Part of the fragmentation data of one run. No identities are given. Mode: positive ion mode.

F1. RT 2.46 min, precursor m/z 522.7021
- 184.073 100
- 504.349 38
- 104.111 28
- 504.436 10
- 86.097 9
- 520.686 7
- 125.001 7
- 487.415 6
- 328.334 5
- 462.365 4
- 392.350 4

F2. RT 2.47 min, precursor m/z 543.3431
- 543.344 100
- 506.358 17
- 104.106 9
- 513.803 7
- 477.248 5
- 341.308 4
- 483.177 4
- 541.613 3
- 459.211 3
- 162.943 2
- 459.225 2
- 490.432 2
- 240.098 2
- 403.205 2
- 506.287 2
- 373.190 2
- 526.455 2
- 323.221 1
- 296.052 1
- 86.100 1
- 222.022 1
- 242.911 1
- 236.979 1
- 59.062 1
- 504.823 1
- 223.150 1
- 447.216 1
- 447.261 1

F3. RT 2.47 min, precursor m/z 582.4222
- 524.370 100
- 184.074 12
- 582.422 12
- 506.359 7
- 104.108 4
- 522.701 1

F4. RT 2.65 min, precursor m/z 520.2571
- 503.237 100
- 377.089 81
- 321.030 39
- 433.161 34
- 520.259 20
- 433.180 12
- 184.073 11
- 503.411 11
- 147.020 11
- 503.300 6
- 447.166 5
- 433.134 5
- 104.108 3
- 184.096 3
- 241.068 3
- 503.272 3
- 503.392 3
- 119.088 2
- 467.424 2
- 447.183 2
- 325.275 2
- 246.122 2
- 133.088 1

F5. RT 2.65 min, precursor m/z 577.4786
- 577.483 100
- 559.479 18
- 559.460 12
- 541.455 8
- 391.351 7
- 279.246 5
- 375.372 5
- 279.230 5
- 171.108 4
- 139.114 3
- 523.431 3
- 151.154 3
- 523.464 2
- 405.396 2
- 195.035 2
- 541.434 2
- 319.263 2
- 415.322 2
- 371.336 2
- 125.095 2
- 277.218 2
- 435.356 1
- 147.119 1
- 399.330 1
- 209.155 1
- 333.279 1
- 524.381 1
- 517.260 1

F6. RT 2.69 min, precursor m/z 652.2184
- 635.280 100
- 184.076 81
- 637.293 53
- 579.232 41
- 635.306 34
- 581.248 21
- 579.207 19
- 59.063 14
- 635.480 13
- 617.514 13
- 644.332 7
- 458.327 6
- 125.000 3

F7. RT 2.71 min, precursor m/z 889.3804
- 253.090 100
- 195.036 31
- 695.357 29
- 889.387 24
- 59.063 8
- 831.341 3
- 659.285 2

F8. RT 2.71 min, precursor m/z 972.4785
- 637.305 100
- 654.332 24
- 581.242 17
- 972.481 15
- 638.310 3
- 525.180 2

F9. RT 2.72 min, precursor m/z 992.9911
- 637.304 100
- 695.360 68
- 581.241 22
- 654.332 18
- 993.006 5
- 638.311 4
- 59.063 3
- 696.360 3
- 635.257 3
- 659.296 1
- 660.327 1
- 525.186 1

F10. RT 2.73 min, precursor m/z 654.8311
- 637.303 100
- 638.309 73
- 581.241 73
- 582.246 29
- 525.180 23
- 337.025 9
- 393.087 9
- 526.184 7
- 469.118 5
- 394.089 1
- 635.264 1
- 239.046 1
- 470.120 1

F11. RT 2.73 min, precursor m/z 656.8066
- 639.312 100
- 637.305 50
- 583.248 42
- 640.311 21
- 581.243 20
- 582.247 12
- 656.813 10
- 527.184 9
- 584.251 7
- 654.334 6
- 526.181 6
- 638.310 5
- 525.178 5
- 337.024 3
- 338.027 2
- 393.088 2
- 395.095 2
- 394.089 2
- 339.024 2
- 469.117 2
- 471.125 1
- 470.117 1
- 648.299 1
- 528.182 1

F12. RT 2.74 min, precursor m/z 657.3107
- 640.314 100
- 584.252 34
- 637.303 23
- 638.306 19
- 583.247 13
- 581.241 8
- 639.312 8
- 582.246 7
- 528.186 5
- 527.189 4
- 655.339 2
- 525.185 2
- 526.181 2
- 654.330 2
- 395.091 1
- 337.024 1
- 339.029 1
- 648.797 1
- 396.097 1

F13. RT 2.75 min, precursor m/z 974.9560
- 637.306 100
- 659.286 77
- 974.960 42
- 654.330 17
- 581.241 16
- 638.309 11
- 639.312 10
- 640.312 5
- 966.436 2
- 660.286 2
- 656.324 2
- 525.184 2
- 583.247 2
- 655.331 2
- 582.241 2

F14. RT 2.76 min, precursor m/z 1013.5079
- 637.305 100
- 736.413 78
- 1013.515 26
- 974.932 23
- 581.242 15
- 654.334 12
- 695.355 11
- 893.272 7
- 659.294 6
- 911.277 5
- 893.237 5
- 638.311 3
- 974.976 3
- 1010.277 3
- 100.112 3
- 974.416 3
- 659.257 3
- 525.181 2
- 376.312 2
- 735.281 2
- 953.225 1
- 953.508 1
- 377.249 1
- 736.291 1
- 975.451 1
- 953.286 1
- 638.339 1
- 376.321 1

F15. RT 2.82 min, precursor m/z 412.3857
- 352.046 100
- 293.002 91
- 59.063 88
- 232.982 74
- 217.017 71
- 100.112 55
- 218.019 38
- 311.023 33
- 250.994 26
- 293.014 23
- 395.350 23
- 377.341 23
- 148.888 20
- 218.032 14
- 311.214 13
- 293.036 12
- 146.876 9
- 159.104 6
- 146.868 6

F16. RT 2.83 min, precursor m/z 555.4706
- 555.473 100
- 59.064 22
- 372.100 16
- 356.086 10
- 282.044 5
- 520.440 4
- 356.060 4
- 371.115 3
- 355.077 3
- 266.992 3
- 371.092 3
- 223.062 2
- 315.230 2
- 268.035 2
- 207.029 2
- 223.075 1
- 391.261 1
- 281.052 1
- 224.079 1
- 208.033 1

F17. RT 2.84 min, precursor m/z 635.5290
- 635.532 100
- 355.221 79
- 59.062 16
- 619.493 13
- 337.210 12
- 617.482 11
- 373.218 10
- 353.195 10
- 355.199 6
- 355.257 6
- 371.203 4
- 353.288 4
- 515.322 3

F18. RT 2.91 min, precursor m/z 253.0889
- 195.036 100
- 116.968 74
- 59.063 43
- 253.089 13
- 134.979 6
- 88.938 4
- 152.991 3
- 114.951 3

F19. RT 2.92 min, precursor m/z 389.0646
- 195.036 100
- 116.968 28
- 371.053 21
- 389.064 7
- 134.978 4
- 152.989 1

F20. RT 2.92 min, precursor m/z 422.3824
- 319.284 100
- 405.353 40
- 151.096 19
- 89.060 13
- 422.383 12
- 133.085 6
- 387.342 5
- 85.103 2
- 57.072 2
- 405.395 2
- 71.087 2
- 107.076 2
- 321.208 2
- 405.296 2
- 99.117 2
- 261.198 1
- 257.243 1
- 213.216 1
- 327.323 1

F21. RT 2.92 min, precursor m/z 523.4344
- 505.420 100
- 523.436 51
- 488.415 35
- 265.219 31
- 184.080 28
- 506.429 24
- 505.332 14
- 505.358 14
- 441.402 13
- 185.083 12
- 487.418 9
- 469.388 9
- 451.398 9
- 470.411 5
- 463.085 5
- 175.143 3

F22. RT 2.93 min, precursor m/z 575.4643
- 575.463 100
- 557.461 46
- 447.344 38
- 433.334 23
- 433.154 22
- 377.096 16
- 539.440 14
- 429.329 13
- 521.428 13
- 389.336 11
- 285.234 6
- 411.339 6
- 403.351 6
- 515.323 5
- 425.341 5
- 387.354 4
- 557.493 4
- 279.236 4
- 475.388 4
- 125.093 3
- 417.346 3
- 393.327 3
- 339.995 3
- 333.278 3
- 317.251 2
- 281.251 2
- 275.201 2
- 441.384 2

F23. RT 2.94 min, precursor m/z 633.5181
- 633.516 100
- 59.063 20
- 353.194 6
- 573.321 6
- 195.037 4
- 353.215 2
- 571.379 1

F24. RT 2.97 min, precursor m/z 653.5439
- 653.542 100
- 59.063 13
- 219.173 7
- 636.384 4
- 636.305 3
- 637.306 3
- 581.239 2
- 580.332 2
- 593.431 2
- 593.313 2
- 515.384 2
- 636.282 1
- 593.370 1
- 524.286 1
- 309.283 1
- 459.314 1
- 200.057 1
- 580.226 1
- 459.349 1
- 618.466 1
- 593.351 1
- 337.158 1
- 195.041 1
- 593.229 1
- 580.253 1
- 524.252 1

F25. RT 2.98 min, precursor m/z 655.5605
- 638.306 100
- 655.555 85
- 582.244 36
- 59.063 11
- 526.184 9
- 581.241 6
- 525.175 3
- 337.022 2
- 637.311 1
- 394.090 1
- 393.086 1
- 470.115 1
- 635.450 1

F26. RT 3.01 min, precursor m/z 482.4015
- 482.399 100
- 283.176 42
- 465.389 34
- 89.062 17
- 133.088 17
- 447.384 16
- 225.057 11
- 177.111 11
- 195.129 8
- 429.368 8
- 299.084 5
- 283.208 5
- 378.223 5
- 59.060 4
- 419.388 3
- 341.318 3
- 283.049 3
- 465.354 2
- 401.381 2
- 239.142 1

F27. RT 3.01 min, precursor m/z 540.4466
- 540.450 100
- 505.428 62
- 327.204 42
- 523.438 34
- 487.414 21
- 469.402 17
- 251.197 15
- 237.187 12
- 133.093 10
- 505.463 7
- 445.410 6
- 195.030 6
- 346.342 6
- 89.060 5
- 135.116 5
- 177.108 4
- 385.343 4
- 373.313 4
- 389.339 4
- 522.426 3
- 184.079 3
- 503.802 3
- 265.233 3
- 251.220 3
- 189.162 3
- 123.119 3
- 375.322 3
- 201.169 3

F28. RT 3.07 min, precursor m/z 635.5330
- 635.532 100
- 355.216 53
- 59.063 15
- 373.224 11
- 337.207 7
- 555.468 4
- 575.327 4
- 195.034 2
- 633.433 2
- 599.473 2
- 512.314 2
- 289.255 2
- 383.310 1
- 441.997 1

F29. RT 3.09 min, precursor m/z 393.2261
- 376.259 100
- 149.028 9
- 292.200 8
- 302.192 7
- 275.190 6
- 286.067 4
- 167.036 3
- 195.038 3
- 59.063 2
- 274.202 2
- 116.969 2

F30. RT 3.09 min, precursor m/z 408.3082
- 250.177 100
- 408.308 83
- 221.175 71
- 266.173 38
- 362.305 24
- 406.292 23
- 81.020 14
- 206.150 11
- 248.164 10
- 178.122 7
- 195.126 7
- 150.089 7
- 149.025 7
- 236.163 6
- 164.107 6
- 192.131 5
- 94.026 5
- 278.207 4
- 391.347 4
- 391.327 4
- 220.170 4
- 249.185 3
- 151.091 3
- 222.185 3
- 179.130 3
- 136.072 3
- 334.305 2
- 249.172 2

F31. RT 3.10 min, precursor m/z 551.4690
- 533.451 100
- 551.471 67
- 349.298 20
- 533.431 19
- 279.224 18
- 59.065 12
- 515.440 12
- 127.106 9
- 195.031 7
- 171.109 7
- 533.481 6
- 431.184 6

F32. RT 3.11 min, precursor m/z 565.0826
- 371.054 100
- 195.036 29
- 329.008 16
- 565.087 10
- 310.998 4
- 116.968 4
- 353.040 3
- 268.939 3
- 294.997 2
- 252.957 2
- 329.040 2
- 134.979 1
- 369.887 1
- 159.015 1

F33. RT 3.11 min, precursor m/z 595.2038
- 560.471 100
- 578.489 42
- 595.202 24
- 577.494 14
- 401.187 8
- 559.458 8
- 59.061 8
- 279.233 8
- 542.449 7
- 559.482 7
- 542.478 6
- 524.466 5
- 406.375 5
- 524.440 4
- 405.370 4
- 280.249 4
- 392.362 4
- 404.353 3
- 542.497 3
- 418.373 3
- 523.458 3
- 514.460 3
- 391.356 3
- 443.348 3
- 256.962 3
- 280.234 2
- 541.435 2
- 541.467 2

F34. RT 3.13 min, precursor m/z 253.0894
- 195.036 100
- 116.968 79
- 59.063 34
- 253.087 8
- 134.979 7
- 88.940 3
- 152.990 3
- 114.952 2
- 236.173 1

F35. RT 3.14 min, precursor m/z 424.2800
- 237.152 100
- 239.149 86
- 424.282 63
- 266.155 62
- 364.197 33
- 323.224 23
- 282.132 19
- 407.362 19
- 364.184 18
- 149.022 17
- 422.251 14
- 422.279 14
- 230.250 14
- 279.157 12
- 277.100 12
- 150.027 11
- 133.090 11
- 407.336 9
- 389.329 9
- 96.993 5
- 323.979 4
- 259.976 4
- 153.000 3
- 127.115 3
- 89.069 2

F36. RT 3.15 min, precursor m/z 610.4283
- 610.421 100
- 417.378 83
- 593.482 60
- 575.469 49
- 355.066 33
- 151.077 30
- 575.511 25
- 557.379 24
- 441.367 16
- 593.524 16
- 557.470 15
- 295.230 13
- 575.526 13
- 434.365 11
- 297.244 10
- 459.385 9
- 547.483 8
- 267.003 7
- 279.225 7
- 277.234 5
- 575.498 5
- 529.460 5
- 221.093 5
- 419.355 4
- 417.347 4
- 416.205 4
- 389.335 4
- 141.128 4

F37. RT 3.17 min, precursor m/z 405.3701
- 405.375 100
- 195.035 23
- 370.294 20
- 241.019 11
- 81.071 6
- 388.272 6
- 263.271 5
- 119.088 3
- 95.090 3
- 371.046 3
- 59.064 1

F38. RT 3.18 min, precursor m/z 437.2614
- 256.969 100
- 437.256 85
- 402.338 53
- 316.993 52
- 420.360 42
- 384.345 40
- 59.064 39
- 314.991 26
- 312.882 21
- 195.035 20
- 376.917 17
- 323.127 10
- 243.067 9
- 308.267 5

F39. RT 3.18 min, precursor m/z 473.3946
- 195.034 100
- 279.087 45
- 88.077 44
- 237.090 18
- 279.103 17
- 116.966 15
- 237.109 11
- 456.317 10
- 293.263 8
- 237.080 7
- 169.171 6
- 410.219 5
- 134.976 3

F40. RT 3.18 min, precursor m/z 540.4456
- 540.443 100
- 327.203 42
- 523.429 34
- 505.416 16
- 487.405 14
- 469.409 9
- 505.462 7
- 251.196 7
- 469.385 7
- 133.082 7
- 487.428 6
- 195.111 5
- 327.244 4
- 89.059 4
- 505.438 4
- 207.175 4
- 445.387 3
- 363.293 3
- 177.113 3
- 270.241 3
- 265.197 3
- 469.435 2
- 195.028 2
- 195.047 2
- 415.402 2
- 121.100 2
- 189.161 1
- 149.098 1

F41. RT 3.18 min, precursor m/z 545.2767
- 435.170 100
- 272.055 88
- 229.005 71
- 240.089 51
- 91.055 30
- 379.103 29
- 321.252 27
- 528.405 23
- 527.461 23
- 485.283 22
- 152.977 20
- 378.885 19
- 165.037 19
- 152.987 15
- 183.034 12
- 247.172 12
- 195.038 10
- 435.191 10
- 183.049 10
- 195.032 7
- 543.649 6
- 116.973 5

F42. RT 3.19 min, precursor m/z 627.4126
- 219.177 100
- 433.358 20
- 610.368 12
- 195.041 9
- 217.017 8
- 610.426 7
- 610.244 7
- 59.062 7
- 567.219 5

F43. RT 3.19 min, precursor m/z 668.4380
- 668.435 100
- 523.437 30
- 59.061 27
- 100.113 7

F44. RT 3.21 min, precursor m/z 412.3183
- 218.021 100
- 217.017 100
- 275.258 81
- 232.983 24
- 293.003 21
- 352.047 19
- 100.113 19
- 107.072 17
- 311.019 13
- 395.295 10
- 148.886 6
- 352.313 5
- 330.240 4
- 71.086 4
- 352.022 3
- 233.001 3
- 89.059 3
- 395.353 3
- 57.073 3
- 151.035 3
- 89.066 3
- 146.874 3
- 330.264 3
- 218.132 2
- 195.028 2

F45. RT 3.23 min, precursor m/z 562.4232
- 562.422 100
- 217.018 33
- 218.020 11
- 104.108 6
- 502.288 3
- 368.284 3
- 443.281 3
- 184.071 2
- 367.290 2
- 217.045 1
- 441.992 1
- 383.254 1
- 367.272 1
- 100.113 1
- 544.480 1
- 86.098 1
- 88.076 1
- 309.215 1

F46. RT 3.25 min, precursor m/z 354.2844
- 354.284 100
- 103.076 59
- 175.134 53
- 233.989 25
- 337.255 18
- 146.875 14
- 59.053 13
- 337.246 11
- 313.283 10
- 312.003 10
- 148.890 9
- 57.072 9
- 119.071 8
- 195.045 8
- 87.052 7
- 319.323 7
- 59.059 7
- 101.092 6
- 293.992 3
- 101.104 2

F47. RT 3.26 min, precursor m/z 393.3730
- 376.261 100
- 352.311 58
- 149.022 30
- 217.019 24
- 393.368 15
- 302.193 11
- 195.055 10
- 167.037 9
- 150.028 7
- 351.308 6
- 195.032 6
- 59.062 4
- 315.926 4
- 302.177 4
- 165.162 4
- 292.219 4
- 69.072 3
- 375.363 3
- 352.287 3
- 332.948 3
- 293.188 3
- 99.086 2
- 57.071 2
- 333.135 1

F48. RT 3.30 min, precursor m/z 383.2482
- 323.225 100
- 341.237 13
- 324.229 3
- 309.210 3
- 325.294 2
- 98.974 1
- 81.069 1

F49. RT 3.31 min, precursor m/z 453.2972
- 327.289 100
- 259.066 70
- 435.284 36
- 217.018 30
- 435.307 11
- 435.297 11
- 133.080 10
- 239.151 7
- 195.036 5
- 329.311 4
- 127.018 4
- 453.294 3
- 436.372 2
- 418.386 2
- 57.075 1
- 127.025 1

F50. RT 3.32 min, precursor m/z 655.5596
- 655.560 100
- 638.310 76
- 582.249 36
- 59.063 16
- 526.190 7
- 638.359 6
- 337.021 5
- 525.172 4
- 581.222 3
- 580.388 3
- 219.175 2
- 619.379 1
- 394.086 1
- 393.077 1
- 526.166 1
- 637.306 1
- 582.365 1
- 461.234 1
- 330.243 1

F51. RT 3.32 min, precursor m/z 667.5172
- 667.519 100
- 323.226 35
- 607.499 28
- 309.212 25
- 383.251 6
- 341.232 4
- 88.079 3
- 341.249 2
- 473.362 2
- 625.504 2
- 649.487 2
- 607.463 1
- 327.218 1
- 217.019 1
- 447.141 1
- 279.097 1
- 607.361 1
- 327.230 1
- 219.176 1
- 625.471 1
- 219.197 1

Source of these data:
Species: Homo sapiens
Material: blood plasma
Method: QTOF positive mode
Clinical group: treatment-resistant depression
Treatment: electroconvulsive therapy
Time: about 3 weeks, before tenth ECT
Title: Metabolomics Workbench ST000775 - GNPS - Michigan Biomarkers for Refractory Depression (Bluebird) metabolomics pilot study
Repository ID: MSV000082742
